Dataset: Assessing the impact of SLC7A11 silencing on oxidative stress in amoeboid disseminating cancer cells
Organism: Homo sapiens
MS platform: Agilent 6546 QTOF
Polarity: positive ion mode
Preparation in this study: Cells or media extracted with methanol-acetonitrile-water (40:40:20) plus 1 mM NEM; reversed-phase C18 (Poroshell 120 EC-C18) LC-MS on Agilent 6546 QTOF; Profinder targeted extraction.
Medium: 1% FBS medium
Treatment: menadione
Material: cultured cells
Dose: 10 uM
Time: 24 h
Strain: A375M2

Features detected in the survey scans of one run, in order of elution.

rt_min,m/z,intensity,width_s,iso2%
10.91,868.716,7.1e3,6,-
10.91,1002.149,6.6e3,6,-
10.91,968.378,6.1e3,8,-
10.91,1022.057,6.0e3,5,-
10.91,968.538,6.0e3,4,-
10.91,921.905,5.9e3,6,-
10.92,472.252,2.7e4,6,-
10.92,701.487,1.8e4,5,-
10.92,574.279,1.5e4,4,-
10.92,921.515,1.4e4,5,-
10.92,209.090,9.8e3,8,-
10.92,1022.227,8.0e3,7,-
10.92,920.200,7.8e3,13,-
10.92,1022.116,6.9e3,6,-
10.92,921.559,6.9e3,7,-
10.92,968.426,6.4e3,6,-
10.92,930.493,5.2e3,4,-
10.94,295.094,2.1e4,6,-
10.94,471.056,1.9e4,6,-
10.94,835.368,1.6e4,4,-
10.94,183.147,1.4e4,5,-
10.94,112.111,1.3e4,6,-
10.94,113.070,1.3e4,5,-
10.94,416.224,1.1e4,4,-
10.94,229.152,1.1e4,5,-
10.94,169.132,1.0e4,5,-
10.94,125.070,9.1e3,4,-
10.94,493.036,7.7e3,4,-
10.94,1029.119,6.4e3,11,-
10.94,1082.240,5.2e3,7,-
10.96,183.111,7.1e3,5,-
10.97,144.064,7.7e3,6,-
10.97,932.594,7.1e3,10,-
10.97,586.026,6.4e3,5,-
10.99,230.046,3.2e4,6,-
10.99,326.128,1.7e4,7,-
10.99,370.094,7.8e3,6,-
10.99,560.264,6.5e3,4,-
11.01,277.113,3.0e4,7,-
11.01,494.265,2.8e4,5,-
11.01,965.541,1.0e4,5,-
11.01,1006.471,5.8e3,10,-
11.01,1029.049,5.7e3,10,-
11.01,930.979,5.7e3,5,-
11.02,452.220,2.6e4,5,-
11.02,216.121,1.5e4,6,-
11.02,255.131,1.1e4,4,-
11.02,926.264,5.3e3,6,-
11.04,304.208,2.4e4,6,-
11.06,857.456,1.7e4,7,-
11.06,879.437,1.3e4,8,-
11.07,516.278,2.6e4,6,-
11.07,1009.563,9.0e3,4,-
11.07,975.058,6.9e3,12,-
11.09,926.301,7.4e3,12,-
11.11,533.301,1.5e4,5,-
11.11,1024.557,5.5e3,15,-
11.12,1024.671,5.6e3,7,-
11.12,1031.672,5.6e3,7,-
11.14,538.291,2.8e4,6,-
11.14,535.811,6.9e3,4,-
11.14,930.696,5.3e3,7,-
11.14,239.964,5.1e3,20,-
11.14,1031.294,5.1e3,9,-
11.16,878.214,5.5e3,7,-
11.17,273.164,2.8e4,10,-
11.17,1024.592,5.2e3,4,-
11.19,1024.512,6.4e3,13,-
11.19,888.191,6.1e3,10,-
11.19,1097.615,5.7e3,5,-
11.19,1024.444,5.2e3,9,-
11.21,560.304,2.2e4,6,-
11.21,109.942,6.0e3,25,-
11.21,951.562,5.4e3,5,-
11.22,304.209,2.0e4,5,-
11.22,444.255,1.0e4,5,-
11.22,169.095,7.1e3,4,-
11.22,249.154,5.3e3,23,-
11.24,297.085,2.3e4,6,-
11.24,275.103,1.1e4,6,-
11.24,984.050,5.6e3,11,-
11.26,582.316,2.2e4,5,-
11.26,140.948,6.7e3,25,-
11.29,474.265,7.0e3,4,-
11.29,295.148,6.4e3,9,-
11.31,309.123,2.2e4,11,-
11.31,604.329,2.1e4,5,-
11.31,386.128,1.3e4,5,-
11.34,360.198,1.1e4,5,-
11.36,144.079,3.2e4,6,-
11.36,130.063,2.7e4,5,-
11.36,118.064,2.3e4,6,-
11.36,158.082,2.2e4,6,-
11.36,321.127,2.2e4,4,-
11.36,143.071,1.9e4,5,-
11.36,626.342,1.6e4,5,-
11.36,115.053,1.4e4,5,-
11.36,374.105,1.2e4,5,-
11.36,302.096,1.1e4,4,-
11.36,170.058,1.1e4,5,-
11.37,117.056,1.4e4,6,-
11.37,353.113,9.9e3,9,-
11.37,142.063,9.3e3,5,-
11.39,488.244,1.3e4,5,-
11.39,510.225,8.9e3,4,-
11.39,136.929,6.6e3,22,-
11.41,236.897,3.2e4,24,-
11.41,648.354,2.0e4,4,-
11.41,298.867,1.6e4,25,-
11.41,258.879,9.8e3,19,-
11.41,117.930,9.3e3,21,-
11.41,282.890,7.4e3,23,-
11.41,126.935,6.7e3,23,-
11.41,252.862,5.7e3,16,-
11.41,202.922,5.7e3,24,-
11.42,313.116,7.8e3,4,-
11.46,398.074,2.8e4,6,-
11.47,719.230,3.2e4,5,-
11.47,136.041,9.6e3,6,-
11.49,169.095,2.8e4,7,-
11.51,1500.893,6.3e3,6,-
11.54,158.082,1.6e4,5,-
11.56,132.079,1.8e4,6,-
11.56,130.063,1.7e4,5,-
11.56,103.053,1.5e4,5,-
11.56,146.058,1.3e4,4,-
11.56,117.056,1.2e4,4,-
11.56,144.079,1.1e4,4,-
11.57,299.106,2.7e4,6,-
11.64,1384.964,6.3e3,7,-
11.64,1472.090,6.2e3,7,-
11.64,1606.172,5.5e3,6,-
11.74,1575.319,6.2e3,8,-
11.88,176.968,5.1e3,9,-
11.89,324.046,2.0e4,6,-
11.89,1201.764,1.0e4,4,-
11.89,1120.252,1.0e4,4,-
11.89,1120.313,9.4e3,4,-
11.89,1120.386,9.2e3,4,-
11.89,1121.652,8.0e3,4,-
11.91,1200.412,8.5e3,4,-
11.91,1120.454,8.4e3,5,-
11.91,1294.437,6.5e3,5,-
11.91,390.876,6.2e3,18,-
11.93,1120.187,1.2e4,4,-
11.94,162.125,1.6e4,4,-
12.03,195.109,8.9e3,5,-
12.04,103.052,3.0e4,5,-
12.04,335.092,2.9e4,6,-
12.04,130.063,2.4e4,6,-
12.04,146.094,1.8e4,5,-
12.04,172.073,1.1e4,4,-
12.04,505.037,7.1e3,4,-
12.04,299.105,6.8e3,6,-
12.06,126.053,2.5e4,7,-
12.06,104.047,2.4e4,5,-
12.06,117.055,1.4e4,6,-
12.06,372.146,1.3e4,4,-
12.06,129.067,1.3e4,4,-
12.06,574.277,1.1e4,4,-
12.06,107.047,8.2e3,4,-
12.06,329.077,7.6e3,4,-
12.19,331.203,1.1e4,13,-
12.19,176.968,6.2e3,14,-
12.23,328.327,1.0e4,5,-
12.29,851.133,5.3e3,5,-
12.31,946.140,6.0e3,6,-
12.33,377.212,9.8e3,4,-
12.38,1140.595,1.4e4,6,-
12.38,1299.517,1.2e4,10,-
12.38,1459.912,1.2e4,13,-
12.38,1040.015,1.1e4,6,-
12.38,945.658,1.0e4,5,-
12.38,852.609,9.5e3,5,-
12.39,931.753,3.2e4,9,-
12.39,1022.929,2.4e4,9,-
12.39,1280.529,2.2e4,9,-
12.39,229.137,2.2e4,7,-
12.39,1026.220,2.1e4,7,-
12.39,1460.746,2.1e4,7,-
12.39,1277.405,2.0e4,8,-
12.39,1140.247,1.9e4,10,-
12.39,1459.892,1.8e4,7,-
12.39,933.751,1.8e4,6,-
12.39,1282.527,1.8e4,7,-
12.39,1299.654,1.7e4,8,-
12.39,1140.348,1.6e4,7,-
12.39,1463.320,1.6e4,12,-
12.39,854.191,1.5e4,7,-
12.39,933.566,1.5e4,6,-
12.39,933.112,1.5e4,7,-
12.39,318.137,1.5e4,5,-
12.39,1304.517,1.4e4,8,-
12.39,1463.464,1.4e4,11,-
12.39,1140.022,1.4e4,8,-
12.39,932.027,1.4e4,8,-
12.39,1042.323,1.4e4,8,-
12.39,933.385,1.4e4,8,-
12.39,1155.248,1.3e4,9,-
12.39,1485.176,1.3e4,9,-
12.39,930.209,1.3e4,4,-
12.39,1142.791,1.3e4,7,-
12.39,1143.129,1.2e4,8,-
12.39,1155.485,1.2e4,10,-
12.39,1044.222,1.2e4,4,-
12.39,1302.776,1.2e4,7,-
12.39,1159.692,1.2e4,7,-
12.39,1040.218,1.1e4,9,-
12.39,1043.816,1.1e4,6,-
12.39,1485.308,1.1e4,12,-
12.39,1158.021,1.1e4,8,-
12.39,1046.222,1.1e4,6,-
12.39,1028.516,1.1e4,5,-
12.39,1466.035,1.0e4,6,-
12.39,1302.519,1.0e4,14,-
12.39,1463.037,1.0e4,8,-
12.39,855.440,1.0e4,5,-
12.39,1160.238,1.0e4,6,-
12.39,1277.840,1.0e4,11,-
12.39,1465.733,1.0e4,7,-
12.39,1485.744,1.0e4,11,-
12.39,1463.174,1.0e4,14,-
12.39,1046.115,1.0e4,7,-
12.39,1040.425,1.0e4,5,-
12.39,1142.685,9.9e3,11,-
12.39,935.839,9.9e3,6,-
12.39,1157.797,9.9e3,6,-
12.39,935.295,9.7e3,6,-
12.39,933.932,9.6e3,5,-
12.39,1043.922,9.2e3,8,-
12.39,1299.397,9.1e3,10,-
12.39,1042.528,9.0e3,6,-
12.39,1488.457,9.0e3,6,-
12.39,1143.017,9.0e3,7,-
12.39,1488.594,8.9e3,5,-
12.39,1162.342,8.9e3,6,-
12.39,949.196,8.8e3,4,-
12.39,1162.234,8.6e3,5,-
12.39,1304.785,8.0e3,6,-
12.39,1142.575,7.8e3,12,-
12.39,1028.318,7.5e3,6,-
12.39,1465.609,7.3e3,8,-
12.39,1490.877,7.2e3,6,-
12.41,1024.627,3.1e4,9,-
12.41,1135.586,3.0e4,7,-
12.41,931.663,3.0e4,8,-
12.41,1460.464,3.0e4,9,-
12.41,929.937,2.9e4,7,-
12.41,929.392,2.9e4,7,-
12.41,1024.427,2.7e4,7,-
12.41,1138.696,2.7e4,7,-
12.41,1138.251,2.6e4,8,-
12.41,1460.606,2.6e4,8,-
12.41,931.480,2.5e4,7,-
12.41,1022.128,2.5e4,7,-
12.41,1460.035,2.5e4,8,-
12.41,931.843,2.4e4,7,52
12.41,930.029,2.1e4,7,-
12.41,852.192,2.1e4,9,-
12.41,1299.776,2.1e4,9,-
12.41,852.276,2.0e4,7,-
12.41,931.931,2.0e4,7,-
12.41,931.387,2.0e4,7,-
12.41,929.299,2.0e4,7,-
12.41,1280.405,1.9e4,8,-
12.41,1026.322,1.9e4,8,-
12.41,852.109,1.9e4,7,-
12.41,1280.280,1.9e4,7,-
12.41,1138.139,1.8e4,8,-
12.41,1282.652,1.8e4,8,-
12.41,1026.622,1.7e4,9,-
12.41,1040.125,1.7e4,7,-
12.41,1024.324,1.7e4,8,-
12.41,933.476,1.7e4,8,-
12.41,930.118,1.6e4,9,-
12.41,1281.031,1.6e4,7,-
12.41,854.108,1.6e4,7,-
12.41,1026.422,1.6e4,8,-
12.41,1155.349,1.6e4,6,-
12.41,933.661,1.6e4,7,-
12.41,1025.230,1.6e4,7,-
12.41,852.527,1.5e4,9,-
12.41,1282.403,1.4e4,7,-
12.41,1304.636,1.4e4,6,-
12.41,1136.686,1.4e4,7,-
12.41,933.295,1.3e4,8,-
12.41,1159.798,1.3e4,9,-
12.41,1485.609,1.3e4,7,-
12.41,852.022,1.3e4,10,-
12.41,933.019,1.3e4,8,-
12.41,1485.458,1.2e4,10,-
12.41,1138.907,1.2e4,9,-
12.41,1042.228,1.2e4,10,-
12.41,1160.021,1.2e4,4,-
12.41,1459.746,1.2e4,11,-
12.41,1040.028,1.2e4,11,-
12.41,1022.029,1.2e4,8,-
12.41,1278.075,1.2e4,11,-
12.41,1304.394,1.2e4,10,-
12.41,1300.276,1.2e4,7,-
12.41,853.942,1.2e4,7,-
12.41,1304.651,1.1e4,12,-
12.41,931.295,1.1e4,7,-
12.41,1028.528,1.1e4,8,-
12.41,1463.603,1.1e4,20,-
12.41,1299.534,1.1e4,13,-
12.41,1466.170,1.1e4,7,-
12.41,1283.418,1.1e4,7,-
12.41,1042.416,1.1e4,5,-
12.41,1304.886,1.0e4,10,-
12.41,1304.532,1.0e4,14,-
12.41,1159.913,1.0e4,8,-
12.41,855.354,9.9e3,6,-
12.41,935.206,9.8e3,9,-
12.41,1277.963,9.7e3,7,-
12.41,1302.762,9.5e3,17,-
12.41,1302.393,9.5e3,6,-
12.41,1042.115,9.5e3,7,-
12.41,1044.016,9.4e3,10,-
12.41,1028.720,9.3e3,7,-
12.41,932.122,9.2e3,5,-
12.41,1158.245,9.1e3,6,-
12.41,1282.266,9.1e3,6,-
12.41,1463.887,8.9e3,7,-
12.41,1285.902,8.9e3,6,-
12.41,855.276,8.8e3,5,-
12.41,1026.028,8.8e3,7,-
12.41,1465.883,8.7e3,8,-
12.41,1157.804,8.3e3,7,-
12.41,1305.162,8.2e3,7,-
12.41,1143.349,8.0e3,9,-
12.41,1307.396,7.8e3,5,-
12.41,1463.905,7.8e3,5,-
12.41,945.475,7.6e3,8,-
12.41,1491.018,7.1e3,8,-
12.41,1046.316,6.8e3,6,-
12.41,1285.145,6.8e3,8,-
12.41,1164.795,6.2e3,7,-
12.43,1280.656,2.5e4,9,-
12.43,1155.361,1.8e4,9,-
12.43,1026.528,1.8e4,8,-
12.43,1141.020,1.7e4,9,-
12.43,1140.133,1.7e4,8,-
12.43,190.083,1.7e4,4,-
12.43,1025.128,1.7e4,7,92
12.43,1023.030,1.6e4,9,-
12.43,1140.470,1.5e4,12,-
12.43,933.203,1.5e4,8,-
12.43,854.021,1.5e4,8,-
12.43,1485.593,1.3e4,9,-
12.43,1155.910,1.3e4,7,-
12.43,1157.914,1.2e4,7,-
12.43,1028.622,1.1e4,6,-
12.43,1302.650,1.1e4,11,-
12.43,1028.917,9.5e3,7,-
12.43,1139.031,9.3e3,8,-
12.43,1463.741,9.2e3,13,-
12.43,1155.134,8.9e3,7,-
12.43,1135.473,8.9e3,11,-
12.43,1282.280,8.8e3,7,-
12.43,1278.679,8.7e3,8,-
12.43,1488.731,8.6e3,6,-
12.43,1283.169,8.6e3,9,-
12.43,1160.129,8.3e3,11,-
12.43,1280.151,8.0e3,5,-
12.43,1465.457,7.6e3,5,-
12.43,1307.273,7.4e3,4,-
12.43,1039.834,7.4e3,6,-
12.43,1142.808,7.1e3,6,-
12.43,1485.895,6.9e3,5,-
12.44,372.147,3.2e4,6,-
12.44,1460.763,1.8e4,11,-
12.44,1155.800,1.5e4,11,-
12.44,1280.419,1.4e4,11,-
12.44,1460.905,1.3e4,8,-
12.44,1155.370,1.3e4,8,-
12.44,933.030,1.2e4,8,-
12.44,1156.024,9.1e3,9,-
12.44,854.034,9.0e3,6,-
12.44,1043.722,8.0e3,7,-
12.44,1302.533,7.4e3,7,-
12.46,243.275,2.9e4,6,-
12.46,1035.330,1.3e4,11,-
12.46,1024.544,1.2e4,6,-
12.46,1035.427,1.2e4,20,-
12.46,1039.925,1.1e4,9,-
12.46,1155.709,1.1e4,8,-
12.46,1152.252,1.1e4,16,-
12.46,1315.659,1.1e4,14,-
12.46,1149.484,9.8e3,12,-
12.46,1150.475,9.7e3,19,-
12.46,1152.034,9.0e3,12,-
12.46,1034.636,8.3e3,10,-
12.46,1157.928,8.0e3,9,-
12.46,1304.269,7.7e3,9,-
12.46,1285.649,7.5e3,9,-
12.48,1035.135,2.6e4,10,-
12.48,1035.033,2.5e4,10,-
12.48,1293.405,2.4e4,8,-
12.48,1293.416,2.3e4,12,-
